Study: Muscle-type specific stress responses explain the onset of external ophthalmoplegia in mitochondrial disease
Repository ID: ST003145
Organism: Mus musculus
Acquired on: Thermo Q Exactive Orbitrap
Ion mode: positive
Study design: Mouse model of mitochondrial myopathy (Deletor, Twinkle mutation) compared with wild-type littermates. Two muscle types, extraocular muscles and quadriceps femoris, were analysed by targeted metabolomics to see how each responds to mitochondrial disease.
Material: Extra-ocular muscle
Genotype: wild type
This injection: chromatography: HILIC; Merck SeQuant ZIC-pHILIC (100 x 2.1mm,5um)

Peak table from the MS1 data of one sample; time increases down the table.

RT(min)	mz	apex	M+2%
9.16	69.045	3.8e5	-
9.16	344.127	1.9e5	-
9.16	384.187	1.3e5	-
9.18	99.080	2.4e6	-
9.18	176.128	2.6e5	-
9.18	210.170	1.2e5	-
9.20	134.118	2.1e6	-
9.22	215.139	3.0e5	-
9.22	282.146	1.5e5	-
9.23	70.065	2.1e6	-
9.23	60.058	1.6e6	-
9.23	166.072	4.9e5	-
9.23	240.109	3.8e5	-
9.23	203.139	2.4e5	-
9.23	131.081	2.2e5	-
9.23	132.077	1.7e5	-
9.23	141.147	1.6e5	-
9.25	133.061	5.0e5	-
9.25	59.068	3.2e5	-
9.25	214.082	2.8e5	-
9.25	290.160	2.6e5	-
9.25	152.071	1.6e5	-
9.25	117.066	1.3e5	-
9.27	139.018	4.7e5	-
9.27	59.073	4.1e5	-
9.27	254.080	2.6e5	-
9.27	115.050	2.2e5	-
9.27	116.120	1.2e5	-
9.29	588.110	9.7e5	-
9.29	116.066	4.2e5	-
9.29	117.104	3.5e5	-
9.29	59.070	2.2e5	-
9.29	171.090	1.3e5	-
9.31	59.048	5.0e5	-
9.33	131.082	4.2e5	-
9.33	59.056	4.1e5	-
9.33	274.201	1.4e5	-
9.33	213.054	1.2e5	-
9.35	116.067	1.3e6	-
9.35	140.143	1.2e6	-
9.35	59.073	4.7e5	-
9.35	59.049	4.5e5	-
9.35	116.077	3.3e5	-
9.35	174.160	2.9e5	-
9.35	177.098	2.6e5	-
9.35	236.070	1.2e5	-
9.37	116.074	1.4e6	50
9.37	116.076	5.6e5	-
9.37	157.097	4.7e5	-
9.37	243.109	3.2e5	-
9.37	116.081	2.6e5	-
9.37	116.058	2.4e5	-
9.37	156.102	1.2e5	-
9.39	309.148	1.7e5	-
9.41	231.134	2.0e6	-
9.41	60.058	1.7e6	-
9.41	198.089	1.3e6	-
9.41	194.085	1.1e6	-
9.41	267.137	8.0e5	-
9.41	231.170	6.8e5	-
9.41	400.146	2.9e5	-
9.41	56.013	1.8e5	-
9.41	284.135	1.7e5	-
9.41	104.107	1.5e5	-
9.43	189.123	1.7e6	-
9.43	174.124	4.7e5	-
9.43	151.096	3.2e5	-
9.43	285.083	2.2e5	-
9.43	222.149	1.6e5	-
9.43	113.107	1.3e5	-
9.45	117.068	6.5e5	-
9.45	116.065	5.2e5	-
9.45	399.162	4.6e5	-
9.45	71.069	4.4e5	-
9.45	116.037	3.0e5	-
9.45	149.117	3.0e5	-
9.47	327.158	1.2e6	-
9.47	116.084	2.6e5	-
9.47	172.116	2.4e5	-
9.47	116.059	1.9e5	-
9.49	88.076	4.8e5	-
9.49	306.081	3.3e5	-
9.49	153.041	3.2e5	-
9.49	195.088	1.3e5	-
9.49	198.185	1.3e5	-
9.51	104.071	2.7e6	-
9.51	136.076	2.3e6	-
9.51	153.090	7.9e5	-
9.51	202.082	4.5e5	-
9.51	247.129	2.7e5	-
9.51	219.123	1.6e5	-
9.53	119.090	1.6e6	-
9.53	117.113	8.8e5	-
9.53	135.030	1.6e5	-
9.55	146.081	2.3e6	-
9.55	183.044	8.4e5	-
9.55	322.055	4.8e5	-
9.55	230.152	3.3e5	-
9.55	342.152	2.3e5	-
9.55	268.104	1.9e5	-
9.55	64.016	1.4e5	-
9.56	190.144	9.0e5	-
9.56	147.044	8.6e5	-
9.56	186.185	5.4e5	-
9.56	270.148	4.8e5	-
9.56	134.081	3.4e5	-
9.56	247.165	1.7e5	-
9.56	223.108	1.7e5	-
9.56	150.077	1.6e5	-
9.56	297.144	1.3e5	-
9.56	201.112	1.3e5	-
9.58	282.120	1.7e6	-
9.58	163.133	5.6e5	-
9.58	369.213	3.0e5	-
9.58	275.135	2.6e5	-
9.58	245.107	2.1e5	-
9.58	204.098	2.1e5	-
9.60	161.092	1.8e6	-
9.60	123.044	7.3e5	-
9.60	229.118	3.0e5	-
9.60	147.085	2.7e5	-
9.60	276.144	2.1e5	-
9.62	144.066	4.3e5	-
9.62	171.149	3.9e5	-
9.64	59.059	1.4e6	-
9.64	428.131	1.2e6	-
9.64	60.081	6.0e5	-
9.64	149.027	4.8e5	-
9.64	119.049	4.6e5	-
9.64	56.050	3.1e5	-
9.64	393.169	2.7e5	-
9.64	362.121	2.7e5	-
9.66	199.037	7.7e5	-
9.66	162.076	3.8e5	-
9.68	59.073	1.7e6	-
9.68	162.060	1.1e6	-
9.68	162.144	6.6e5	-
9.68	75.100	5.1e5	-
9.74	60.081	1.9e6	-
9.74	102.091	1.7e6	-
9.74	162.332	1.3e6	-
9.74	103.039	6.0e5	-
9.74	118.089	5.9e5	-
9.74	85.028	5.7e5	-
9.76	161.892	8.4e5	-
9.78	58.064	1.1e6	-
9.80	162.094	2.2e6	-
9.80	162.170	1.7e6	-
9.80	161.895	1.1e6	-
9.80	162.088	1.0e6	-
9.80	162.143	8.4e5	-
9.80	715.062	7.5e5	-
9.80	161.131	7.5e5	-
9.82	162.133	2.0e6	-
9.82	160.140	1.0e6	-
9.82	713.065	9.7e5	-
9.82	709.071	5.7e5	-
9.82	717.059	5.2e5	-
9.84	179.041	1.4e6	-
9.84	177.043	1.3e6	-
9.84	228.108	8.0e5	-
9.84	238.092	4.3e5	-
9.86	141.999	2.7e6	-
9.86	60.081	1.2e6	-
9.86	711.068	8.1e5	-
9.86	162.070	6.0e5	-
9.86	193.082	4.4e5	-
9.86	181.037	3.4e5	-
9.87	144.102	1.5e6	-
9.87	291.191	5.9e5	-
9.87	192.050	3.7e5	-
9.89	162.058	1.3e6	-
9.89	137.046	1.3e6	-
9.89	220.082	9.0e5	-
9.89	186.185	4.0e5	-
9.89	152.057	3.2e5	-
9.91	69.045	5.7e5	-
9.91	117.074	4.1e5	-
9.91	99.080	1.4e5	-
9.93	201.016	1.9e6	-
9.93	322.106	2.8e5	-
9.93	123.989	2.7e5	-
9.93	261.119	2.3e5	-
9.93	63.786	1.6e5	-
9.93	596.076	1.4e5	-
9.95	666.131	6.3e5	-
9.95	133.061	4.7e5	-
9.95	332.075	4.2e5	-
9.95	143.995	3.7e5	-
9.95	286.140	1.8e5	-
9.95	73.016	1.7e5	-
9.97	136.062	5.6e5	-
9.97	163.133	4.9e5	-
9.97	270.148	3.1e5	-
9.97	256.202	2.5e5	-
9.97	63.787	2.5e5	-
9.97	149.117	2.5e5	-
9.97	240.142	1.8e5	-
9.97	387.088	1.4e5	-
9.97	225.072	1.3e5	-
9.97	95.060	1.2e5	-
9.99	172.170	2.6e6	-
9.99	358.216	9.9e5	-
9.99	348.070	5.3e5	-
9.99	596.216	4.3e5	-
9.99	382.106	2.0e5	-
9.99	118.081	1.8e5	-
9.99	120.091	1.8e5	-
10.01	544.084	1.3e6	-
10.01	349.118	1.3e6	-
10.01	476.199	2.8e5	-
10.01	359.088	2.1e5	-
10.01	56.013	1.5e5	-
10.01	180.160	1.2e5	-
10.03	239.139	1.0e6	-
10.03	158.154	4.0e5	-
10.03	156.102	2.8e5	-
10.03	275.096	2.4e5	-
10.03	160.097	2.0e5	-
10.03	258.064	1.7e5	-
10.03	119.082	1.6e5	-
10.03	314.146	1.3e5	-
10.03	122.081	1.2e5	-
10.03	156.138	1.2e5	-
10.03	230.122	1.2e5	-
10.05	60.058	8.6e5	-
10.05	150.113	4.6e5	-
10.05	162.093	2.3e5	-
10.05	138.049	2.2e5	-
10.05	332.095	2.1e5	-
10.05	205.144	2.0e5	-
10.05	300.165	1.5e5	-
10.07	292.103	7.2e5	-
10.07	212.091	4.8e5	-
10.07	309.129	3.0e5	-
10.07	231.097	2.9e5	-
10.07	87.044	2.8e5	-
10.07	358.171	1.8e5	-
10.07	469.096	1.5e5	-
10.09	310.113	2.1e6	-
10.09	274.092	1.2e6	-
10.09	229.118	1.0e6	-
10.09	290.135	7.9e5	-
10.09	139.018	6.8e5	-
10.09	100.076	6.0e5	-
10.09	113.107	5.2e5	-
10.09	203.139	5.1e5	-
10.09	178.107	4.5e5	-
10.09	167.049	4.2e5	-
10.09	315.158	4.0e5	-
10.09	327.008	3.6e5	-
10.09	272.134	2.8e5	-
10.09	118.082	2.7e5	-
10.09	164.092	2.4e5	-
10.09	168.077	1.6e5	-
10.09	240.054	1.2e5	-
10.11	194.118	6.1e5	-
10.11	550.235	4.6e5	-
10.11	320.091	4.0e5	-
10.11	176.092	3.3e5	-
10.11	164.067	2.7e5	-
10.11	174.149	2.1e5	-
10.11	204.098	2.0e5	-
10.11	344.147	1.7e5	-
10.11	198.185	1.5e5	-
10.11	255.107	1.3e5	-
10.11	150.058	1.2e5	-
10.13	83.060	2.7e6	-
10.13	190.107	8.4e5	-
10.13	351.158	6.2e5	-
10.13	163.083	2.5e5	-
10.13	283.058	1.3e5	-
10.13	73.065	1.2e5	-
10.13	233.113	1.2e5	-
10.15	301.068	3.4e5	-
10.15	205.107	2.8e5	-
10.15	131.082	1.2e5	-
10.17	130.159	2.0e6	-
10.17	241.140	1.3e6	-
10.17	222.112	2.7e5	-
10.17	96.068	2.6e5	-
10.17	250.051	2.6e5	-
10.17	95.060	2.4e5	-
10.17	118.090	2.2e5	-
10.17	257.153	2.0e5	-
10.17	141.091	1.4e5	-
10.17	103.050	1.3e5	-
10.17	169.086	1.3e5	-
10.18	256.093	4.8e5	-
10.18	541.190	2.7e5	-
10.18	144.066	1.9e5	-
10.18	194.092	1.7e5	-
10.18	256.165	1.5e5	-
10.18	384.150	1.5e5	-
10.18	215.094	1.5e5	-
10.18	117.102	1.4e5	-
10.18	389.104	1.4e5	-
10.18	166.046	1.2e5	-
10.18	180.044	1.2e5	-
10.20	242.127	2.4e6	-
10.20	452.217	1.8e6	-
10.20	197.140	9.7e5	-
10.20	189.087	7.4e5	-
10.20	168.113	5.9e5	-
10.20	123.040	4.6e5	-
10.20	224.103	3.8e5	-
10.20	279.086	3.2e5	-
10.20	60.281	2.3e5	-
10.20	159.051	2.2e5	-
10.20	115.123	1.7e5	-
10.20	180.113	1.5e5	-
10.22	481.252	1.2e6	-
10.22	88.076	8.2e5	-
10.22	117.066	6.6e5	-
10.22	263.111	5.8e5	-
10.22	132.066	4.3e5	-
10.22	106.086	3.6e5	-
10.22	121.570	3.5e5	-
10.22	153.066	2.8e5	-
10.22	205.068	2.2e5	-
10.22	109.076	2.1e5	-
10.22	187.097	1.9e5	-
10.22	190.119	1.6e5	-
10.22	126.103	1.3e5	-
10.22	162.076	1.2e5	-
10.24	96.068	3.1e5	-
10.24	171.065	3.0e5	-
10.24	206.102	2.8e5	-
10.24	189.076	2.6e5	-
10.24	241.228	2.3e5	-
10.24	128.057	1.4e5	-
10.26	134.081	8.7e5	-
10.26	176.128	8.3e5	-
10.26	218.139	1.4e5	-
10.28	116.107	2.4e6	-
10.28	61.040	9.3e5	-
10.28	262.129	7.4e5	-
10.28	60.058	6.3e5	-
10.28	97.991	3.1e5	-
10.28	151.096	3.0e5	-
10.28	130.086	2.9e5	-
10.28	172.116	2.7e5	-
10.28	234.077	2.2e5	-
10.30	166.086	5.9e5	-
10.30	192.160	4.2e5	-
10.30	188.103	3.5e5	-
10.30	163.071	1.8e5	-
10.32	120.060	3.7e5	-
10.32	159.076	3.4e5	-
10.32	366.144	2.8e5	-
10.32	333.086	1.8e5	-
10.32	219.109	1.7e5	-
10.32	247.129	1.6e5	-
10.32	193.134	1.5e5	-
10.32	209.077	1.2e5	-
10.34	123.055	2.0e6	-
10.34	194.085	1.8e6	-
10.34	268.104	1.4e6	-
10.34	229.155	9.8e5	-
10.34	137.081	5.3e5	-
10.34	139.050	1.8e5	-
10.34	298.097	1.7e5	-
10.34	198.097	1.5e5	-
10.34	220.118	1.5e5	-
10.34	120.102	1.3e5	-
10.34	120.073	1.3e5	-
10.34	212.081	1.2e5	-
10.36	144.982	1.2e6	-
10.36	205.118	8.7e5	-
10.36	120.070	5.1e5	84
10.36	187.108	3.7e5	-
10.36	337.079	3.6e5	-
10.36	120.069	3.3e5	-
10.36	441.155	2.8e5	-
10.36	118.091	2.1e5	-
10.36	147.076	1.5e5	-
10.36	230.079	1.3e5	-
10.36	120.031	1.2e5	-
10.38	191.103	2.0e6	-
10.38	56.050	5.9e5	-
10.38	233.113	3.4e5	-
10.38	174.076	2.5e5	-
10.38	84.044	2.0e5	-
10.38	487.279	2.0e5	-
10.38	239.124	1.5e5	-
10.40	171.113	2.5e6	-
10.40	108.011	5.5e5	-
10.40	86.060	4.9e5	-
10.40	121.063	3.4e5	-
10.40	331.153	3.4e5	-
10.40	260.172	3.3e5	-
10.40	146.081	3.3e5	-
10.40	161.092	2.6e5	-
10.40	112.087	2.3e5	-
10.40	183.102	2.0e5	-
10.40	149.023	1.6e5	-
10.42	401.214	4.8e5	-
10.42	308.091	2.8e5	-
10.42	212.087	2.2e5	-
10.42	223.092	1.9e5	-
